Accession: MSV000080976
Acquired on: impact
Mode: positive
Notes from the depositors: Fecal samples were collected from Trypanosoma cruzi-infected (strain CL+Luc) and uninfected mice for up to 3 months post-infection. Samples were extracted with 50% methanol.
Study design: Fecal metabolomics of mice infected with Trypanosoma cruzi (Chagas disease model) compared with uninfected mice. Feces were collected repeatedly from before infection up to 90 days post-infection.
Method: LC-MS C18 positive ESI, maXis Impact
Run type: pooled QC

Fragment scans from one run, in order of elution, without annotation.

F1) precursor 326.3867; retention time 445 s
#1 [67.061, 3]
#2 [81.076, 6]
#3 [91.059, 3]
#4 [93.075, 3]
#5 [95.091, 7]
#6 [107.089, 4]
#7 [135.123, 3]
#8 [184.212, 10]
#9 [186.226, 100]
#10 [187.227, 11]
#11 [306.283, 7]
#12 [307.267, 3]
#13 [310.313, 3]

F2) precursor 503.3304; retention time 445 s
#1 [122.032, 6]
#2 [131.078, 7]
#3 [201.102, 7]
#4 [467.279, 4]
#5 [467.314, 22]
#6 [467.815, 17]
#7 [468.309, 11]
#8 [500.383, 5]
#9 [501.356, 13]
#10 [503.323, 100]

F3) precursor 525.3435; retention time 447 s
#1 [104.112, 17]
#2 [184.078, 65]
#3 [258.110, 4]
#4 [341.307, 4]
#5 [389.220, 4]
#6 [496.324, 7]
#7 [525.336, 100]

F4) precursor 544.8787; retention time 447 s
#1 [117.097, 81]
#2 [442.496, 81]
#3 [487.284, 100]
#4 [491.296, 84]
#5 [519.345, 69]

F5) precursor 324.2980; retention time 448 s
#1 [81.076, 10]
#2 [95.091, 11]
#3 [107.091, 8]
#4 [109.105, 19]
#5 [121.109, 7]
#6 [184.210, 11]
#7 [186.226, 100]
#8 [187.232, 11]

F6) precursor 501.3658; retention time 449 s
#1 [321.243, 21]
#2 [467.311, 51]
#3 [498.357, 23]
#4 [499.331, 44]
#5 [499.373, 100]

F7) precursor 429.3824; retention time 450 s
#1 [137.100, 4]
#2 [163.080, 3]
#3 [165.095, 100]
#4 [166.099, 12]
#5 [179.111, 3]
#6 [205.127, 4]

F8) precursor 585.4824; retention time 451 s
#1 [95.091, 9]
#2 [97.106, 5]
#3 [103.082, 4]
#4 [109.105, 10]
#5 [117.096, 5]
#6 [121.107, 6]
#7 [123.121, 9]
#8 [131.076, 16]
#9 [133.109, 5]
#10 [135.122, 14]
#11 [137.135, 6]
#12 [147.122, 8]
#13 [149.139, 6]
#14 [165.097, 5]
#15 [177.131, 4]
#16 [217.197, 7]
#17 [235.210, 13]
#18 [243.215, 7]
#19 [253.220, 5]
#20 [261.225, 25]
#21 [279.236, 100]
#22 [280.238, 19]
#23 [297.246, 24]
#24 [547.344, 7]
#25 [547.854, 5]
#26 [567.459, 9]
#27 [583.360, 37]
#28 [583.857, 18]

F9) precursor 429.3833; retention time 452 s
#1 [85.035, 9]
#2 [109.109, 6]
#3 [123.123, 5]
#4 [165.095, 100]
#5 [166.098, 15]
#6 [175.154, 5]
#7 [312.308, 5]
#8 [324.328, 6]

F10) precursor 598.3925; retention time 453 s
#1 [103.044, 22]
#2 [103.081, 44]
#3 [117.096, 88]
#4 [118.101, 24]
#5 [123.052, 25]
#6 [131.075, 100]
#7 [163.102, 21]
#8 [175.140, 43]
#9 [186.132, 27]
#10 [201.174, 24]
#11 [203.139, 22]
#12 [233.182, 24]
#13 [313.203, 23]
#14 [462.272, 71]
#15 [562.372, 70]
#16 [562.872, 57]
#17 [563.374, 32]

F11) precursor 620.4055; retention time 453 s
#1 [99.089, 3]
#2 [103.045, 4]
#3 [117.096, 9]
#4 [131.075, 4]
#5 [175.141, 3]
#6 [233.176, 3]
#7 [279.237, 2]
#8 [395.965, 2]
#9 [411.988, 2]
#10 [413.978, 2]
#11 [415.974, 4]
#12 [455.984, 2]
#13 [457.982, 2]
#14 [475.995, 5]
#15 [477.992, 8]
#16 [540.007, 22]
#17 [558.024, 9]
#18 [584.388, 5]
#19 [584.887, 2]
#20 [620.396, 100]

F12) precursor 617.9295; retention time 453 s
#1 [81.039, 18]
#2 [99.086, 18]
#3 [103.044, 23]
#4 [115.079, 20]
#5 [117.097, 79]
#6 [131.074, 20]
#7 [175.136, 23]
#8 [186.132, 22]
#9 [233.179, 31]
#10 [393.978, 18]
#11 [413.980, 21]
#12 [455.984, 20]
#13 [463.252, 16]
#14 [477.995, 25]
#15 [540.008, 100]
#16 [558.017, 28]
#17 [584.391, 39]
#18 [615.400, 24]

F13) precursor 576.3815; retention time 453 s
#1 [117.096, 24]
#2 [131.075, 32]
#3 [175.137, 39]
#4 [233.177, 25]
#5 [540.362, 100]
#6 [540.861, 56]

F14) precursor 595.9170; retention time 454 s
#1 [87.048, 61]
#2 [103.043, 56]
#3 [108.091, 49]
#4 [117.097, 100]
#5 [131.076, 41]
#6 [147.124, 31]
#7 [151.078, 29]
#8 [157.108, 29]
#9 [157.128, 33]
#10 [175.137, 84]
#11 [233.177, 64]
#12 [337.257, 48]
#13 [462.269, 52]
#14 [463.274, 34]
#15 [562.372, 52]
#16 [593.353, 34]

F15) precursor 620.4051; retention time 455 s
#1 [103.045, 14]
#2 [108.090, 10]
#3 [117.098, 33]
#4 [157.107, 11]
#5 [157.128, 11]
#6 [165.098, 14]
#7 [175.137, 35]
#8 [233.178, 16]
#9 [313.209, 10]
#10 [393.971, 19]
#11 [405.215, 15]
#12 [413.980, 12]
#13 [415.973, 17]
#14 [455.984, 20]
#15 [475.999, 18]
#16 [477.990, 41]
#17 [502.260, 12]
#18 [540.004, 100]
#19 [541.022, 14]
#20 [558.020, 39]
#21 [584.883, 10]
#22 [591.897, 11]

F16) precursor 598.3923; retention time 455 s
#1 [87.049, 25]
#2 [103.043, 20]
#3 [115.081, 32]
#4 [117.097, 100]
#5 [133.092, 21]
#6 [157.125, 35]
#7 [175.136, 46]
#8 [303.152, 24]
#9 [313.196, 24]
#10 [361.185, 44]
#11 [403.364, 21]
#12 [419.225, 43]
#13 [457.334, 33]
#14 [462.271, 38]
#15 [477.266, 20]
#16 [535.307, 37]
#17 [569.381, 49]
#18 [595.299, 22]

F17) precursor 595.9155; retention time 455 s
#1 [87.049, 21]
#2 [99.086, 29]
#3 [103.044, 45]
#4 [115.081, 22]
#5 [117.096, 100]
#6 [136.048, 27]
#7 [157.107, 31]
#8 [175.137, 79]
#9 [193.067, 22]
#10 [233.178, 32]
#11 [255.161, 22]
#12 [313.205, 23]
#13 [331.210, 24]
#14 [361.188, 43]
#15 [389.261, 22]
#16 [419.231, 34]
#17 [420.232, 22]
#18 [457.329, 32]
#19 [462.273, 30]
#20 [477.267, 27]
#21 [535.309, 29]
#22 [562.371, 20]
#23 [569.385, 37]
#24 [569.890, 28]
#25 [593.366, 28]

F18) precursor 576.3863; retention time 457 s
#1 [87.050, 43]
#2 [99.085, 42]
#3 [103.043, 54]
#4 [108.093, 46]
#5 [115.080, 34]
#6 [117.096, 100]
#7 [157.106, 26]
#8 [157.128, 47]
#9 [161.085, 30]
#10 [175.136, 47]
#11 [233.176, 40]
#12 [255.161, 46]
#13 [276.072, 44]
#14 [313.202, 50]
#15 [317.158, 27]
#16 [375.206, 50]
#17 [433.250, 39]
#18 [491.287, 42]
#19 [540.348, 41]
#20 [547.374, 31]
#21 [547.851, 24]
#22 [549.328, 38]
#23 [574.383, 33]

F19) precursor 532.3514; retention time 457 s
#1 [117.094, 8]
#2 [131.076, 24]
#3 [175.137, 15]
#4 [327.181, 10]
#5 [496.334, 100]
#6 [496.833, 41]
#7 [497.333, 14]

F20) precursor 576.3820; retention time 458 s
#1 [103.044, 37]
#2 [117.096, 76]
#3 [118.093, 29]
#4 [131.074, 37]
#5 [175.137, 100]
#6 [226.086, 30]
#7 [255.161, 29]
#8 [276.069, 82]
#9 [277.074, 27]
#10 [371.235, 26]
#11 [375.206, 36]
#12 [433.240, 39]
#13 [447.293, 32]
#14 [491.281, 44]
#15 [547.372, 28]
#16 [549.321, 59]

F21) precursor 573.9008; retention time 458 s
#1 [99.085, 22]
#2 [103.044, 69]
#3 [108.091, 48]
#4 [115.079, 29]
#5 [117.095, 100]
#6 [131.074, 36]
#7 [147.121, 22]
#8 [157.123, 24]
#9 [161.086, 22]
#10 [175.140, 39]
#11 [186.129, 24]
#12 [233.177, 42]
#13 [276.070, 46]
#14 [277.076, 24]
#15 [375.200, 32]
#16 [433.238, 43]
#17 [491.288, 29]
#18 [505.331, 24]
#19 [547.364, 44]
#20 [547.856, 21]
#21 [549.331, 50]
#22 [570.379, 32]
#23 [572.349, 20]

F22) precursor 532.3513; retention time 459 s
#1 [131.075, 50]
#2 [189.117, 19]
#3 [496.329, 100]
#4 [496.836, 54]
#5 [497.336, 18]

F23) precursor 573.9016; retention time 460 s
#1 [87.051, 45]
#2 [103.042, 100]
#3 [117.095, 76]
#4 [133.095, 56]
#5 [175.140, 56]
#6 [491.275, 60]
#7 [570.382, 73]

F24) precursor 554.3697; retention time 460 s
#1 [87.050, 44]
#2 [108.091, 39]
#3 [115.967, 48]
#4 [117.096, 100]
#5 [145.087, 33]
#6 [175.136, 44]
#7 [313.208, 38]
#8 [525.355, 74]

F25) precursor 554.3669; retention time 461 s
#1 [117.095, 62]
#2 [175.135, 56]
#3 [389.216, 69]
#4 [505.308, 55]
#5 [525.360, 100]
#6 [525.854, 79]
#7 [526.359, 35]

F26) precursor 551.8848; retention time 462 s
#1 [117.095, 69]
#2 [175.139, 40]
#3 [447.254, 33]
#4 [525.354, 100]
#5 [525.850, 28]

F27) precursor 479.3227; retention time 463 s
#1 [133.090, 5]
#2 [184.079, 7]
#3 [327.199, 14]
#4 [479.316, 100]

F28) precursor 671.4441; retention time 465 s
#1 [117.097, 100]
#2 [133.091, 26]
#3 [157.126, 36]
#4 [175.137, 64]
#5 [233.181, 35]
#6 [277.220, 25]
#7 [333.162, 27]
#8 [507.271, 25]
#9 [619.402, 27]
#10 [668.419, 24]

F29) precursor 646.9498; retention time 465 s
#1 [99.085, 23]
#2 [103.042, 26]
#3 [117.096, 82]
#4 [131.074, 38]
#5 [163.101, 30]
#6 [175.138, 100]
#7 [233.181, 33]
#8 [279.238, 36]
#9 [613.399, 44]
#10 [613.909, 46]

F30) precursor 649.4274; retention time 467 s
#1 [108.091, 25]
#2 [117.096, 100]
#3 [175.135, 38]
#4 [233.182, 32]
#5 [313.203, 37]
#6 [321.244, 23]
#7 [326.312, 45]
#8 [347.177, 50]
#9 [389.253, 33]
#10 [405.219, 25]
#11 [521.294, 25]
#12 [620.407, 25]
#13 [637.389, 25]
#14 [647.346, 97]
#15 [647.443, 36]
